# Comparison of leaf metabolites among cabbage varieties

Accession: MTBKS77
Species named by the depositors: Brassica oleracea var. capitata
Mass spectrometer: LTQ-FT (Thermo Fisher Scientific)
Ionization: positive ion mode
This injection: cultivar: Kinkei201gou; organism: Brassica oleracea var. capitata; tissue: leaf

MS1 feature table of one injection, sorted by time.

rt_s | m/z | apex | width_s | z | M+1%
2704 | 937.566 | 1.2e4 | 24 | - | -
2704 | 710.470 | 9.4e3 | 27 | - | -
2704 | 853.144 | 8.8e3 | 13 | - | -
2704 | 938.533 | 7.6e3 | 13 | - | -
2704 | 835.499 | 7.4e3 | 21 | - | -
2704 | 664.467 | 7.2e3 | 30 | - | -
2704 | 685.424 | 6.4e3 | 25 | - | -
2706 | 308.001 | 3.1e4 | 28 | - | -
2706 | 617.514 | 2.9e4 | 87 | - | -
2706 | 235.185 | 1.4e4 | 71 | - | -
2706 | 716.525 | 1.3e4 | 61 | - | -
2706 | 1102.618 | 1.1e4 | 96 | - | -
2706 | 609.204 | 7.7e3 | 13 | - | -
2708 | 1101.632 | 1.7e4 | 28 | - | -
2710 | 469.354 | 3.4e4 | 134 | - | -
2710 | 958.647 | 2.0e4 | 30 | - | -
2710 | 640.286 | 1.2e4 | 21 | - | -
2710 | 613.472 | 1.0e4 | 19 | - | -
2710 | 1315.742 | 1.0e4 | 19 | - | -
2710 | 224.185 | 9.4e3 | 19 | - | -
2710 | 382.036 | 7.8e3 | 28 | - | -
2711 | 266.232 | 2.3e4 | 11 | - | -
2711 | 703.455 | 9.6e3 | 11 | - | -
2713 | 540.930 | 6.7e3 | 17 | - | -
2715 | 693.449 | 4.1e4 | 397 | - | -
2715 | 1101.766 | 1.2e4 | 19 | 1 | 49
2715 | 757.544 | 1.0e4 | 26 | - | -
2715 | 1139.579 | 9.0e3 | 32 | - | -
2715 | 959.650 | 8.9e3 | 42 | - | -
2715 | 610.307 | 8.1e3 | 11 | - | -
2715 | 579.366 | 7.6e3 | 19 | - | -
2717 | 716.538 | 1.3e4 | 53 | - | -
2717 | 419.323 | 1.2e4 | 13 | - | -
2717 | 1104.705 | 1.1e4 | 17 | - | -
2717 | 1139.696 | 1.1e4 | 22 | 1 | 56
2717 | 810.456 | 8.9e3 | 32 | - | -
2719 | 327.271 | 1.8e4 | 13 | - | -
2719 | 609.238 | 1.0e4 | 72 | - | -
2719 | 686.455 | 9.1e3 | 88 | - | -
2723 | 382.029 | 3.5e4 | 49 | - | -
2723 | 618.517 | 1.2e4 | 26 | - | -
2725 | 1125.610 | 1.1e4 | 9 | - | -
2725 | 376.051 | 8.3e3 | 17 | - | -
2726 | 420.319 | 4.0e4 | 67 | - | -
2726 | 551.853 | 1.9e4 | 69 | - | -
2726 | 827.562 | 1.1e4 | 15 | - | -
2726 | 726.524 | 8.1e3 | 21 | - | -
2728 | 713.503 | 1.3e4 | 44 | - | -
2728 | 737.438 | 8.7e3 | 9 | - | -
2730 | 381.035 | 4.4e4 | 17 | - | -
2730 | 818.915 | 1.5e4 | 44 | - | -
2730 | 1140.575 | 1.1e4 | 21 | - | -
2730 | 610.296 | 9.3e3 | 19 | - | -
2730 | 757.577 | 8.0e3 | 19 | - | -
2730 | 1022.770 | 7.9e3 | 21 | - | -
2732 | 676.418 | 1.8e4 | 10 | - | -
2732 | 253.086 | 1.1e4 | 21 | - | -
2732 | 389.112 | 1.0e4 | 48 | - | -
2732 | 757.526 | 8.7e3 | 13 | - | -
2732 | 727.487 | 7.9e3 | 8 | - | -
2734 | 266.232 | 2.4e4 | 21 | - | -
2734 | 1319.771 | 1.2e4 | 25 | - | -
2734 | 716.584 | 9.9e3 | 25 | - | -
2734 | 610.306 | 6.5e3 | 8 | - | -
2736 | 541.281 | 2.3e4 | 21 | - | -
2736 | 1101.617 | 1.7e4 | 70 | - | -
2736 | 641.271 | 1.1e4 | 19 | - | -
2738 | 697.481 | 1.8e4 | 111 | - | -
2738 | 711.463 | 1.4e4 | 136 | - | -
2738 | 712.488 | 1.3e4 | 34 | - | -
2738 | 311.994 | 1.3e4 | 12 | - | -
2738 | 1100.713 | 1.1e4 | 10 | - | -
2738 | 718.576 | 9.2e3 | 23 | - | -
2740 | 726.472 | 1.1e4 | 85 | - | -
2742 | 812.422 | 1.2e4 | 10 | - | -
2742 | 1146.753 | 1.2e4 | 27 | - | -
2744 | 382.029 | 3.3e4 | 17 | - | -
2744 | 685.466 | 1.7e4 | 49 | - | -
2744 | 345.282 | 1.3e4 | 59 | - | -
2744 | 1139.565 | 1.0e4 | 50 | - | -
2744 | 1315.733 | 8.3e3 | 11 | - | -
2744 | 613.495 | 7.8e3 | 19 | - | -
2746 | 327.271 | 2.1e4 | 27 | - | -
2746 | 655.397 | 1.2e4 | 63 | - | -
2746 | 1125.607 | 1.1e4 | 33 | - | -
2748 | 381.035 | 3.8e4 | 17 | - | -
2748 | 810.900 | 3.6e4 | 98 | - | -
2748 | 309.997 | 2.5e4 | 77 | - | -
2748 | 824.543 | 1.3e4 | 15 | - | -
2748 | 379.048 | 6.9e3 | 53 | - | -
2749 | 541.281 | 3.2e4 | 58 | - | -
2749 | 377.048 | 1.3e4 | 23 | - | -
2749 | 1102.637 | 9.8e3 | 25 | - | -
2749 | 575.504 | 8.5e3 | 15 | - | -
2749 | 810.341 | 7.6e3 | 13 | - | -
2751 | 810.437 | 1.4e4 | 46 | - | -
2751 | 758.497 | 9.5e3 | 34 | - | -
2751 | 702.475 | 8.9e3 | 17 | - | -
2753 | 381.035 | 4.1e4 | 42 | - | -
2753 | 758.561 | 2.3e4 | 88 | - | -
2753 | 541.616 | 1.2e4 | 10 | - | -
2753 | 1125.756 | 7.6e3 | 13 | - | -
2755 | 731.462 | 1.1e4 | 44 | - | -
2755 | 1123.534 | 9.1e3 | 67 | - | -
2755 | 835.487 | 7.1e3 | 21 | - | -
2757 | 609.269 | 2.9e4 | 59 | - | -
2757 | 266.232 | 2.8e4 | 29 | - | -
2757 | 709.496 | 1.5e4 | 23 | - | -
2757 | 811.376 | 1.3e4 | 128 | - | -
2757 | 1294.759 | 1.3e4 | 58 | - | -
2757 | 610.210 | 7.6e3 | 12 | - | -
2757 | 1140.579 | 7.4e3 | 12 | - | -
2759 | 810.454 | 8.6e3 | 23 | - | -
2761 | 537.149 | 1.5e4 | 79 | - | -
2761 | 1083.685 | 1.2e4 | 54 | - | -
2763 | 539.624 | 1.4e4 | 19 | - | -
2763 | 718.546 | 1.2e4 | 35 | - | -
2765 | 811.920 | 2.5e4 | 90 | - | -
2765 | 696.468 | 1.4e4 | 36 | - | -
2765 | 419.322 | 1.1e4 | 25 | - | -
2765 | 608.268 | 1.0e4 | 12 | - | -
2767 | 327.271 | 2.4e4 | 17 | - | -
2767 | 1124.722 | 2.3e4 | 106 | - | -
2767 | 756.516 | 2.2e4 | 128 | - | -
2767 | 647.392 | 1.8e4 | 87 | - | -
2767 | 888.534 | 1.5e4 | 25 | - | -
2767 | 688.490 | 9.4e3 | 17 | - | -
2769 | 382.029 | 3.6e4 | 42 | - | -
2769 | 308.000 | 2.8e4 | 27 | - | -
2769 | 998.769 | 1.1e4 | 19 | - | -
2769 | 1102.772 | 8.5e3 | 29 | - | -
2772 | 266.232 | 2.5e4 | 27 | - | -
2772 | 223.524 | 1.1e4 | 25 | - | -
2772 | 657.265 | 8.7e3 | 27 | - | -
2772 | 669.448 | 8.0e3 | 10 | - | -
2774 | 397.383 | 1.4e4 | 44 | - | -
2774 | 709.467 | 1.2e4 | 33 | - | -
2774 | 757.519 | 1.2e4 | 102 | - | -
2774 | 1119.768 | 1.0e4 | 27 | - | -
2774 | 728.511 | 8.8e3 | 10 | - | -
2774 | 835.487 | 6.8e3 | 12 | - | -
2776 | 420.319 | 4.2e4 | 38 | - | -
2776 | 308.000 | 3.2e4 | 8 | - | -
2776 | 327.271 | 2.7e4 | 23 | - | -
2776 | 853.496 | 1.9e4 | 15 | - | -
2776 | 376.021 | 1.7e4 | 33 | - | -
2776 | 718.466 | 1.3e4 | 12 | - | -
2776 | 1101.633 | 1.3e4 | 10 | - | -
2776 | 855.504 | 9.6e3 | 25 | - | -
2776 | 702.474 | 8.9e3 | 17 | - | -
2776 | 710.470 | 8.8e3 | 31 | - | -
2776 | 540.593 | 8.6e3 | 81 | - | -
2776 | 419.326 | 8.2e3 | 17 | - | -
2776 | 381.027 | 7.5e3 | 35 | - | -
2778 | 810.456 | 7.8e3 | 13 | - | -
2780 | 1146.755 | 1.5e4 | 25 | - | -
2780 | 1139.618 | 9.7e3 | 13 | - | -
2780 | 702.533 | 7.5e3 | 12 | - | -
2782 | 1132.740 | 4.9e4 | 534 | - | -
2782 | 308.000 | 2.8e4 | 15 | - | -
2782 | 555.174 | 2.1e4 | 21 | - | -
2782 | 1139.697 | 1.2e4 | 33 | - | -
2782 | 311.994 | 9.4e3 | 13 | - | -
2782 | 712.469 | 9.0e3 | 23 | - | -
2782 | 610.306 | 8.7e3 | 27 | - | -
2782 | 612.290 | 7.5e3 | 19 | - | -
2784 | 420.318 | 3.8e4 | 8 | - | -
2784 | 756.539 | 2.3e4 | 35 | - | -
2784 | 1101.616 | 1.5e4 | 8 | - | -
2784 | 378.018 | 1.0e4 | 10 | - | -
2784 | 379.044 | 1.0e4 | 19 | - | -
2784 | 1065.639 | 9.8e3 | 19 | - | -
2784 | 810.341 | 7.2e3 | 19 | - | -
2786 | 1125.616 | 1.2e4 | 42 | - | -
2786 | 359.751 | 1.1e4 | 15 | - | -
2788 | 685.467 | 2.0e4 | 39 | - | -
2788 | 1104.704 | 1.6e4 | 31 | - | -
2788 | 707.437 | 1.0e4 | 15 | - | -
2788 | 382.038 | 9.9e3 | 10 | - | -
2788 | 420.307 | 7.5e3 | 37 | - | -
2790 | 740.523 | 2.1e4 | 73 | - | -
2790 | 664.418 | 1.6e4 | 43 | - | -
2790 | 1102.634 | 1.2e4 | 41 | - | -
2790 | 608.268 | 6.4e3 | 10 | - | -
2792 | 482.324 | 1.2e4 | 8 | - | -
2794 | 420.319 | 4.3e4 | 14 | - | -
2794 | 249.206 | 1.4e4 | 129 | - | -
2794 | 756.587 | 6.6e3 | 19 | - | -
2796 | 1165.155 | 1.2e4 | 23 | - | -
2796 | 1140.574 | 1.0e4 | 33 | - | -
2796 | 1125.725 | 9.8e3 | 29 | - | -
2796 | 686.454 | 9.4e3 | 50 | - | -
2798 | 345.282 | 1.7e4 | 44 | - | -
2798 | 711.513 | 8.0e3 | 14 | - | -
2799 | 757.543 | 1.4e4 | 62 | - | -
2799 | 610.273 | 9.2e3 | 17 | - | -
2801 | 382.029 | 3.3e4 | 29 | - | -
2801 | 726.326 | 1.1e4 | 23 | - | -
2803 | 1124.721 | 2.4e4 | 52 | - | -
2803 | 338.342 | 2.2e4 | 37 | - | -
2805 | 469.354 | 2.9e4 | 239 | - | -
2805 | 541.281 | 2.4e4 | 21 | - | -
2805 | 266.232 | 2.1e4 | 17 | - | -
2805 | 378.018 | 1.6e4 | 19 | - | -
2805 | 284.295 | 1.3e4 | 21 | - | -
2805 | 622.275 | 1.1e4 | 64 | - | -
2807 | 707.438 | 1.2e4 | 22 | - | -
2807 | 608.268 | 8.3e3 | 12 | - | -
2807 | 519.139 | 7.3e3 | 23 | - | -
2809 | 381.035 | 4.1e4 | 19 | - | -
2809 | 745.502 | 1.7e4 | 91 | - | -
2809 | 380.040 | 1.7e4 | 8 | - | -
2809 | 419.304 | 1.7e4 | 27 | - | -
2809 | 1142.660 | 1.3e4 | 29 | - | -
2809 | 539.622 | 1.3e4 | 49 | - | -
2809 | 698.484 | 1.1e4 | 19 | - | -
2809 | 702.474 | 1.1e4 | 41 | - | -
2809 | 269.814 | 1.1e4 | 50 | - | -
2809 | 688.491 | 9.7e3 | 37 | - | -
2811 | 742.539 | 1.5e4 | 100 | - | -
2811 | 709.466 | 1.1e4 | 19 | - | -
2811 | 325.321 | 1.0e4 | 18 | - | -
2811 | 640.286 | 1.0e4 | 20 | - | -
2811 | 702.537 | 7.4e3 | 37 | - | -
2811 | 835.517 | 7.3e3 | 16 | - | -
2813 | 345.282 | 1.8e4 | 27 | - | -
2813 | 598.491 | 1.6e4 | 72 | - | -
2813 | 419.326 | 8.7e3 | 35 | - | -
2815 | 308.000 | 3.5e4 | 27 | - | -
2815 | 327.271 | 2.3e4 | 23 | - | -
2815 | 811.402 | 2.0e4 | 21 | - | -
2815 | 377.047 | 1.2e4 | 35 | - | -
2815 | 726.540 | 6.6e3 | 17 | - | -
2817 | 1146.756 | 1.3e4 | 16 | - | -
2817 | 824.545 | 1.2e4 | 27 | - | -
2819 | 551.853 | 1.7e4 | 37 | - | -
2819 | 655.397 | 9.0e3 | 33 | - | -
2819 | 610.307 | 8.0e3 | 27 | - | -
2821 | 420.319 | 4.5e4 | 16 | - | -
2821 | 376.021 | 1.9e4 | 25 | - | -
2821 | 376.051 | 9.3e3 | 35 | - | -
2821 | 1139.585 | 9.3e3 | 39 | - | -
2821 | 728.511 | 8.3e3 | 23 | - | -
2821 | 1123.794 | 7.7e3 | 16 | - | -
2825 | 573.488 | 3.2e4 | 245 | 1 | 56
2825 | 707.450 | 1.2e4 | 21 | - | -
2825 | 827.562 | 1.0e4 | 52 | - | -
2827 | 381.035 | 3.9e4 | 10 | - | -
2827 | 1134.746 | 1.4e4 | 29 | - | -
2829 | 309.997 | 2.4e4 | 23 | - | -
2829 | 685.426 | 9.7e3 | 25 | - | -
2829 | 1118.794 | 8.6e3 | 21 | - | -
2831 | 541.616 | 9.8e3 | 27 | - | -
2831 | 741.526 | 7.4e3 | 10 | - | -
2833 | 727.511 | 3.8e4 | 182 | - | -
2833 | 266.232 | 2.3e4 | 16 | - | -
2833 | 705.449 | 1.3e4 | 31 | - | -
2833 | 540.928 | 9.3e3 | 17 | - | -
2834 | 1320.769 | 8.4e3 | 7 | - | -
2836 | 380.038 | 2.6e4 | 31 | - | -
2836 | 757.543 | 8.4e3 | 15 | - | -
2838 | 601.425 | 2.7e4 | 58 | - | -
2838 | 541.281 | 2.7e4 | 96 | - | -
2838 | 266.232 | 2.3e4 | 8 | - | -
2838 | 376.021 | 2.2e4 | 6 | - | -
2838 | 1123.534 | 1.1e4 | 48 | - | -
2838 | 1125.726 | 1.1e4 | 19 | - | -
2838 | 704.513 | 9.7e3 | 19 | - | -
2838 | 834.523 | 9.3e3 | 31 | - | -
2838 | 425.266 | 9.0e3 | 13 | - | -
2838 | 1062.509 | 7.8e3 | 9 | - | -
2840 | 345.282 | 1.6e4 | 34 | - | -
2840 | 699.497 | 1.4e4 | 21 | - | -
2840 | 657.265 | 1.0e4 | 17 | - | -
2840 | 852.560 | 9.9e3 | 15 | - | -
2842 | 308.000 | 3.3e4 | 15 | - | -
2842 | 641.271 | 1.3e4 | 29 | - | -
2844 | 309.997 | 2.1e4 | 10 | - | -
2844 | 1124.537 | 1.1e4 | 31 | - | -
2844 | 1023.783 | 9.9e3 | 19 | - | -
2844 | 702.523 | 8.7e3 | 23 | - | -
2846 | 833.518 | 1.9e4 | 27 | - | -
2846 | 711.484 | 1.7e4 | 8 | - | -
2846 | 731.462 | 1.5e4 | 142 | - | -
2846 | 379.029 | 1.4e4 | 12 | - | -
2846 | 709.466 | 1.3e4 | 15 | - | -
2846 | 1065.637 | 1.2e4 | 23 | - | -
2848 | 729.527 | 2.3e4 | 98 | - | -
2848 | 493.117 | 2.2e4 | 195 | - | -
2848 | 555.175 | 2.0e4 | 137 | - | -
2848 | 419.310 | 1.7e4 | 15 | - | -
2850 | 602.428 | 1.6e4 | 40 | - | -
2850 | 1101.768 | 1.1e4 | 71 | - | -
2850 | 1027.590 | 9.6e3 | 19 | - | -
2850 | 1140.576 | 9.5e3 | 60 | - | -
2850 | 728.510 | 7.2e3 | 19 | - | -
2850 | 707.481 | 6.6e3 | 33 | - | -
2852 | 266.232 | 2.0e4 | 15 | - | -
2852 | 1125.612 | 1.4e4 | 60 | - | -
2854 | 308.000 | 3.3e4 | 33 | - | -
2854 | 378.018 | 1.8e4 | 46 | - | -
2854 | 377.048 | 1.1e4 | 14 | - | -
2854 | 376.051 | 8.7e3 | 11 | - | -
2854 | 726.323 | 6.6e3 | 17 | - | -
2855 | 556.173 | 2.0e4 | 79 | - | -
2855 | 726.472 | 1.1e4 | 74 | - | -
2855 | 630.191 | 1.1e4 | 33 | - | -
2855 | 696.469 | 1.1e4 | 47 | - | -
2858 | 327.271 | 2.3e4 | 50 | - | -
2859 | 728.523 | 3.5e4 | 268 | - | -
2859 | 376.022 | 2.1e4 | 13 | - | -
2859 | 810.456 | 8.9e3 | 35 | - | -
2859 | 1118.796 | 7.5e3 | 15 | - | -
2861 | 266.232 | 2.2e4 | 16 | - | -
2861 | 524.371 | 1.5e4 | 18 | - | -
2861 | 707.433 | 9.3e3 | 20 | - | -
2861 | 235.165 | 6.9e3 | 15 | - | -
2863 | 425.266 | 1.0e4 | 22 | - | -
2863 | 382.036 | 6.2e3 | 13 | - | -
2865 | 1124.721 | 2.9e4 | 35 | - | -
2867 | 378.018 | 2.0e4 | 18 | - | -
2867 | 663.411 | 1.8e4 | 18 | - | -
2867 | 810.437 | 1.3e4 | 24 | - | -
2869 | 310.310 | 2.4e4 | 30 | - | -
2869 | 715.455 | 1.5e4 | 106 | - | -
2869 | 1119.767 | 7.8e3 | 22 | - | -
2869 | 710.470 | 6.8e3 | 16 | - | -
2869 | 235.187 | 6.6e3 | 22 | - | -
2871 | 617.420 | 1.5e4 | 37 | - | -
2871 | 609.238 | 1.2e4 | 64 | - | -
2873 | 420.319 | 5.0e4 | 46 | - | -
2873 | 698.448 | 3.2e4 | 26 | 1 | 42
2873 | 539.621 | 1.4e4 | 18 | - | -
2875 | 811.920 | 2.1e4 | 68 | - | -
2875 | 359.740 | 1.2e4 | 18 | - | -
2875 | 378.049 | 9.0e3 | 54 | - | -
2875 | 519.138 | 8.1e3 | 28 | - | -
2877 | 726.525 | 9.6e3 | 24 | - | -
2877 | 1066.641 | 8.0e3 | 34 | - | -
2877 | 810.957 | 7.4e3 | 32 | - | -
2877 | 1118.793 | 7.0e3 | 10 | - | -
2877 | 419.326 | 6.5e3 | 10 | - | -
2879 | 376.021 | 2.3e4 | 30 | - | -
2879 | 353.269 | 1.6e4 | 10 | - | -
2879 | 852.562 | 8.0e3 | 22 | - | -
2881 | 1123.719 | 4.4e4 | 49 | - | -
2881 | 345.282 | 1.6e4 | 20 | - | -
2881 | 693.422 | 1.1e4 | 14 | - | -
2881 | 1140.582 | 7.1e3 | 36 | - | -
2883 | 818.415 | 1.5e4 | 18 | - | -
2883 | 379.044 | 1.3e4 | 24 | - | -
2883 | 630.191 | 9.2e3 | 8 | - | -
2885 | 236.177 | 1.2e4 | 18 | - | -
2885 | 419.322 | 1.1e4 | 30 | - | -
2885 | 1027.592 | 1.0e4 | 50 | - | -
2885 | 1102.637 | 9.7e3 | 39 | - | -
2885 | 811.905 | 8.8e3 | 16 | - | -
2887 | 551.853 | 1.3e4 | 20 | - | -
2887 | 249.206 | 9.8e3 | 14 | - | -
2887 | 824.543 | 8.2e3 | 16 | - | -
2889 | 345.282 | 1.8e4 | 16 | - | -
2889 | 235.174 | 1.3e4 | 44 | - | -
2891 | 308.000 | 2.9e4 | 20 | - | -
2891 | 810.939 | 1.1e4 | 57 | - | -
2891 | 610.296 | 1.1e4 | 22 | - | -
2891 | 857.518 | 1.1e4 | 32 | - | -
2891 | 311.995 | 1.0e4 | 76 | - | -
2891 | 545.944 | 9.4e3 | 30 | - | -
2893 | 716.584 | 2.8e4 | 54 | - | -
2893 | 716.598 | 1.4e4 | 40 | - | -
2893 | 376.051 | 1.1e4 | 42 | - | -
2895 | 1134.746 | 1.2e4 | 111 | - | -
2895 | 1084.661 | 1.2e4 | 14 | 1 | 91
2895 | 726.379 | 9.4e3 | 14 | - | -
2895 | 827.563 | 8.3e3 | 18 | - | -
2897 | 595.472 | 1.1e4 | 30 | - | -
2897 | 540.594 | 9.1e3 | 79 | - | -
2897 | 712.462 | 9.0e3 | 24 | - | -
2897 | 707.433 | 8.5e3 | 72 | - | -
2899 | 716.553 | 2.5e4 | 50 | - | -
2899 | 1040.632 | 1.7e4 | 18 | - | -
2899 | 419.303 | 1.6e4 | 60 | - | -
2899 | 1125.613 | 1.1e4 | 67 | - | -
2899 | 235.185 | 1.1e4 | 28 | - | -
2899 | 871.525 | 9.4e3 | 44 | - | -
2899 | 381.028 | 8.4e3 | 22 | - | -
2901 | 716.536 | 3.8e4 | 56 | - | -
2901 | 732.481 | 9.7e3 | 22 | - | -
2903 | 327.271 | 2.9e4 | 22 | - | -
2903 | 717.587 | 1.0e4 | 42 | - | -
2903 | 709.466 | 1.0e4 | 36 | - | -
2903 | 728.510 | 9.7e3 | 26 | - | -
2903 | 1139.697 | 7.9e3 | 16 | - | -
2905 | 1085.696 | 9.0e3 | 36 | - | -
2905 | 378.049 | 7.8e3 | 18 | - | -
2905 | 873.581 | 7.6e3 | 10 | - | -
2907 | 309.997 | 2.8e4 | 73 | - | -
2907 | 717.536 | 1.7e4 | 34 | - | -
2907 | 709.497 | 9.4e3 | 14 | - | -
2907 | 1120.655 | 7.6e3 | 28 | - | -
